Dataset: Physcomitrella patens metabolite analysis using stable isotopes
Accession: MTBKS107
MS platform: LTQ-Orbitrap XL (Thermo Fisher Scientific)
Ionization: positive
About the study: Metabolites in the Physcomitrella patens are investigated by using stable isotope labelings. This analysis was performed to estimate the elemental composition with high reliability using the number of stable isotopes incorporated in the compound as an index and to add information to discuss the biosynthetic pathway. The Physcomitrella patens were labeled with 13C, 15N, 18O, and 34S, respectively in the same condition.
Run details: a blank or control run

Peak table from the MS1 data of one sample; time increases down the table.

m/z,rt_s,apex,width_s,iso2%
306.191,2612,3.1e3,31,-
355.230,2612,3.1e3,41,-
532.484,2615,6.4e3,10,-
522.364,2615,3.4e3,21,-
285.224,2615,3.4e3,10,-
139.988,2617,7.0e3,526,-
709.488,2617,5.7e3,57,-
578.318,2617,4.4e3,70,-
502.244,2617,4.1e3,229,-
171.138,2617,3.3e3,21,-
756.539,2620,4.3e3,142,-
465.289,2620,3.8e3,150,-
313.237,2623,3.4e3,49,-
692.460,2625,4.0e3,41,-
781.546,2633,8.3e3,62,-
167.034,2636,6.2e3,13,-
479.305,2636,3.6e3,13,-
302.196,2636,3.3e3,34,-
141.983,2636,3.3e3,16,-
476.358,2636,3.2e3,80,-
753.514,2638,5.4e3,67,-
532.484,2638,5.2e3,18,-
508.348,2638,4.9e3,385,-
618.421,2638,3.8e3,59,-
360.274,2638,3.4e3,16,-
446.348,2638,3.2e3,31,-
286.238,2641,8.4e3,13,-
294.243,2641,6.9e3,10,-
339.301,2641,6.7e3,10,-
449.294,2641,3.1e3,36,-
327.253,2643,4.3e3,21,-
372.311,2646,9.6e3,26,-
538.359,2646,3.8e3,88,-
430.353,2646,3.2e3,15,-
616.442,2646,3.2e3,54,-
280.264,2649,7.8e3,21,-
343.332,2649,4.5e3,16,-
400.379,2651,1.5e4,13,-
414.228,2651,1.3e4,10,-
353.145,2651,1.0e4,478,-
825.572,2651,4.2e3,51,-
841.567,2651,3.2e3,41,-
558.364,2651,3.1e3,75,-
494.333,2654,4.2e3,160,-
474.270,2656,3.9e3,119,-
336.202,2656,3.8e3,70,-
566.354,2656,3.3e3,80,-
316.248,2659,8.4e3,15,-
584.215,2659,4.6e3,41,-
648.396,2659,4.4e3,254,-
634.416,2659,3.6e3,33,-
569.191,2659,3.5e3,85,-
582.385,2659,3.2e3,21,-
578.098,2661,4.5e3,23,-
608.452,2661,4.3e3,136,-
797.541,2661,4.1e3,69,-
632.401,2661,3.9e3,255,-
458.311,2661,3.8e3,103,-
578.138,2661,3.7e3,15,-
692.422,2661,3.7e3,85,-
832.241,2661,3.6e3,15,-
522.364,2661,3.5e3,28,-
492.353,2661,3.2e3,23,-
464.137,2664,1.2e4,135,-
315.196,2664,7.8e3,18,-
360.253,2664,7.1e3,15,-
386.290,2664,5.5e3,23,-
650.411,2664,3.8e3,120,-
521.352,2664,3.4e3,61,-
540.145,2664,3.3e3,38,-
279.232,2667,5.2e3,238,-
186.981,2667,4.1e3,141,-
448.116,2667,4.0e3,95,-
562.322,2667,3.8e3,146,-
421.291,2669,6.1e3,25,-
198.072,2669,5.5e3,31,-
660.219,2669,4.8e3,195,-
744.562,2669,4.4e3,169,-
578.236,2669,3.9e3,31,-
291.195,2669,3.7e3,15,-
472.436,2669,3.5e3,18,-
468.317,2669,3.3e3,23,-
504.281,2672,3.9e3,103,-
466.126,2674,1.0e4,386,-
312.363,2674,7.4e3,18,-
662.411,2674,4.9e3,82,-
404.301,2674,4.9e3,36,-
518.369,2674,4.8e3,76,-
580.333,2674,4.8e3,168,-
323.240,2674,4.6e3,357,-
544.348,2674,4.1e3,36,-
155.107,2674,4.1e3,185,-
235.169,2674,3.7e3,59,-
694.438,2674,3.4e3,23,-
418.317,2674,3.3e3,38,-
605.445,2677,7.1e3,51,-
446.126,2677,5.0e3,287,-
314.269,2679,3.7e3,131,-
560.387,2687,1.9e4,43,-
447.117,2687,1.5e4,471,-
518.339,2687,1.1e4,43,-
509.280,2687,5.2e3,25,-
188.633,2687,3.9e3,233,-
430.353,2687,3.8e3,35,-
188.637,2687,3.7e3,311,-
456.281,2687,3.5e3,28,-
188.642,2687,3.4e3,79,-
708.417,2689,3.9e3,46,-
188.631,2689,3.8e3,69,-
545.351,2689,3.6e3,30,-
299.258,2689,3.2e3,46,-
251.185,2692,1.2e4,10,-
198.076,2692,6.7e3,46,-
464.301,2692,5.8e3,15,-
271.188,2692,4.8e3,30,-
756.539,2692,4.4e3,25,-
269.211,2692,4.4e3,36,-
436.342,2692,4.3e3,48,-
716.531,2692,4.2e3,107,-
318.228,2692,3.7e3,10,-
1121.997,2692,3.6e3,15,-
400.342,2692,3.6e3,81,-
188.629,2692,3.3e3,495,-
561.390,2694,6.5e3,46,-
188.629,2694,4.1e3,256,-
354.319,2697,1.1e4,438,-
362.254,2697,4.0e3,25,-
844.640,2697,3.9e3,35,-
571.366,2697,3.8e3,33,-
348.202,2699,4.7e3,505,-
544.385,2699,4.7e3,161,-
516.354,2699,4.1e3,231,-
622.380,2699,3.9e3,128,-
299.062,2699,3.9e3,90,-
639.557,2699,3.7e3,89,-
360.202,2699,3.5e3,20,-
694.438,2699,3.4e3,31,-
654.406,2699,3.4e3,66,-
282.251,2699,3.1e3,31,-
423.332,2702,1.2e4,25,-
331.916,2702,4.0e3,298,-
400.306,2702,3.7e3,38,-
468.390,2704,6.7e3,30,-
436.291,2704,6.1e3,342,-
296.258,2704,4.7e3,10,-
560.416,2704,3.1e3,30,-
634.416,2707,3.8e3,48,-
454.462,2710,1.3e4,10,-
486.343,2710,3.8e3,308,-
602.390,2710,3.3e3,28,-
375.322,2712,8.3e3,10,-
646.416,2712,3.6e3,71,-
630.176,2715,3.4e3,48,-
244.191,2715,3.3e3,51,-
313.237,2715,3.2e3,23,-
416.337,2717,6.9e3,102,-
572.437,2717,6.5e3,10,-
550.359,2717,4.8e3,28,-
570.349,2717,4.3e3,54,-
460.363,2717,4.2e3,20,-
538.359,2717,4.1e3,43,-
154.119,2717,3.7e3,28,-
834.558,2717,3.7e3,43,-
188.640,2717,3.4e3,123,-
188.634,2717,3.2e3,462,-
188.636,2717,3.2e3,15,-
388.306,2720,4.9e3,56,-
584.215,2720,4.1e3,33,-
420.317,2720,3.7e3,44,-
221.994,2720,3.4e3,66,-
303.232,2722,1.1e4,18,-
504.390,2722,3.2e3,20,-
327.078,2725,1.1e4,15,-
341.316,2727,8.1e3,28,-
296.258,2727,8.1e3,26,-
434.311,2727,4.2e3,102,-
522.291,2727,3.7e3,97,-
666.406,2727,3.5e3,64,-
444.368,2730,5.2e3,56,-
618.421,2730,4.3e3,79,-
658.489,2730,4.0e3,15,-
662.411,2730,3.8e3,89,-
653.536,2730,3.7e3,33,-
410.239,2730,3.7e3,20,-
626.375,2730,3.6e3,41,-
498.328,2730,3.5e3,41,-
688.500,2730,3.5e3,23,-
375.095,2730,3.3e3,18,-
528.411,2733,7.4e3,10,-
146.980,2733,4.1e3,69,-
544.348,2733,3.9e3,23,-
376.269,2733,3.4e3,82,-
535.349,2733,3.4e3,38,-
662.448,2733,3.3e3,38,-
297.242,2735,1.7e4,26,-
368.256,2735,8.0e3,10,-
504.322,2735,7.5e3,23,-
330.290,2735,7.0e3,302,-
354.240,2735,6.1e3,10,-
448.327,2735,4.0e3,33,-
